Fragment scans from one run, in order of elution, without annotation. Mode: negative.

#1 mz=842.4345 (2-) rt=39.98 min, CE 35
827.7464/100
655.4601/11
703.1512/10
812.8441/9
828.6982/7
981.5284/5
818.7706/5

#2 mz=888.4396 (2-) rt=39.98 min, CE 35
869.9175/100
870.5430/40
844.1357/37
744.6486/25
864.2542/22
857.5537/21
834.9998/18
860.4537/17
847.9857/15
802.4171/14

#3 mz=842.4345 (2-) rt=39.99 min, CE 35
827.8051/100
828.5825/19
655.4207/12
703.1712/11
812.8510/6
981.5520/5
818.8370/5
982.6523/4

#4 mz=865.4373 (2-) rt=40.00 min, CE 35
846.8594/100
652.1334/36
522.4252/33
705.3354/29
491.4095/24
405.4929/22
632.3498/20
757.2529/19
1129.8569/19
850.4261/16

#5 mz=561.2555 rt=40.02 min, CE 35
501.2916/100
519.3769/80
357.2667/4

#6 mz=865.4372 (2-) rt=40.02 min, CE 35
847.0445/100
805.1364/96
661.3909/83
673.8986/72
843.3889/70
1096.0758/68
779.1111/63
730.4137/55
298.3164/48
703.2299/45

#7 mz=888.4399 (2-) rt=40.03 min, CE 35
870.6971/100
869.5320/85
867.5270/44
687.9586/31
865.5327/29
456.0968/29
858.6744/26
718.2924/25
1134.4778/23
866.5216/21

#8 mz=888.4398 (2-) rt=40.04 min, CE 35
870.5165/100
869.8157/84
874.0572/61
764.1271/43
840.2040/31
848.4424/30
706.8239/30
727.2260/29
1495.3286/20
814.1193/16

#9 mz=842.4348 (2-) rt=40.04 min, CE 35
827.7968/100
828.6161/20
703.1982/11
655.3951/9
812.7797/8
819.2766/6
1011.4788/4
982.5574/4

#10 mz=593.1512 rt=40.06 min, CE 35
546.8860/100
253.0736/45

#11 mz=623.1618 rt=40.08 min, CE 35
576.8903/100
283.1276/65
419.1716/24
253.0402/22
293.1594/17
605.3109/15
576.2350/12
336.2263/9
561.0062/9
268.2235/7

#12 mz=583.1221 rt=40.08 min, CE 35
253.0447/100

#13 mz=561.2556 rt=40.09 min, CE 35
501.3587/100
519.3471/75
357.2564/9

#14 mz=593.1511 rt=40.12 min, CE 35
546.8546/100
253.0471/24
548.0214/9

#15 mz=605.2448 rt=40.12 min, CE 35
561.2952/100
574.2537/24
461.1824/11
575.3381/10
586.5339/9
587.3356/8
544.5313/5
558.8460/5
457.1975/4

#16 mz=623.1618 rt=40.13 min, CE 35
577.0576/100
283.0931/84
576.4382/21
253.1011/20
605.1616/13
419.1846/12
193.0617/11
293.1737/8
336.4082/8
479.2847/8

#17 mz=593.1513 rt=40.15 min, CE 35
546.9619/100
253.0751/44
293.2593/4

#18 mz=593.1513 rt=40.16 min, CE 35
546.8698/100
253.0565/25
547.9709/16
557.9583/5

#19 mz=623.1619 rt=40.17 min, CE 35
576.9906/100
283.1000/66
579.3160/18
419.1503/15
576.3815/14
253.1393/14
335.1588/11
503.3300/10
336.2194/10
575.5993/7

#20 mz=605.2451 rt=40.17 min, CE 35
561.2361/100
574.3148/14
559.3052/8
461.2703/8
587.4147/7
586.6474/5
575.5383/4

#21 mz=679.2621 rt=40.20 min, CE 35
335.1840/100
619.2337/18
273.1318/12
317.1878/11
647.3309/10
575.3057/6

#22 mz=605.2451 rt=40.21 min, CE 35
561.4069/100
574.2853/12
560.7590/10
587.4262/8
575.3087/4

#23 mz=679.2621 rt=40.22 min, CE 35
335.1721/100
336.2350/28
619.2009/14
273.1631/12
317.1474/10
620.2486/7
647.2510/6
648.3714/5
343.2221/5
229.1320/4

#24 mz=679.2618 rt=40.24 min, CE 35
335.1374/100
619.3238/16
317.1545/14
273.2055/13
647.3595/10
575.3516/5

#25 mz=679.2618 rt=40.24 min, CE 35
335.1842/100
336.1772/18
619.2254/15
317.1681/12
273.1165/12
647.2668/8
620.3151/6

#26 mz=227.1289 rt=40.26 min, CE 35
209.0944/100
165.1431/77
197.1868/12
191.0603/10
153.1484/10
147.0450/8

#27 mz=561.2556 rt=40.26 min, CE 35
519.3309/100
501.3287/47

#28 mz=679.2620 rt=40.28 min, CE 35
335.1675/100
619.2389/15
273.1370/13
317.1559/12
647.3090/9
575.3627/6

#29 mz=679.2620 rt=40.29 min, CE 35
335.1812/100
336.1832/15
619.2269/14
317.1564/13
273.1625/11
647.2593/8
620.2313/6
575.3045/4

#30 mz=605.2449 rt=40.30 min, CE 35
561.3090/100
562.3022/32
575.3546/9
587.2455/7
461.3543/6
319.2976/5

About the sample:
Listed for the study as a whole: food metagenome, blank sample
Acquired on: LTQ-FT (Thermo Fisher Scientific)
Sample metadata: food: Tofu; organism: food metagenome
Title: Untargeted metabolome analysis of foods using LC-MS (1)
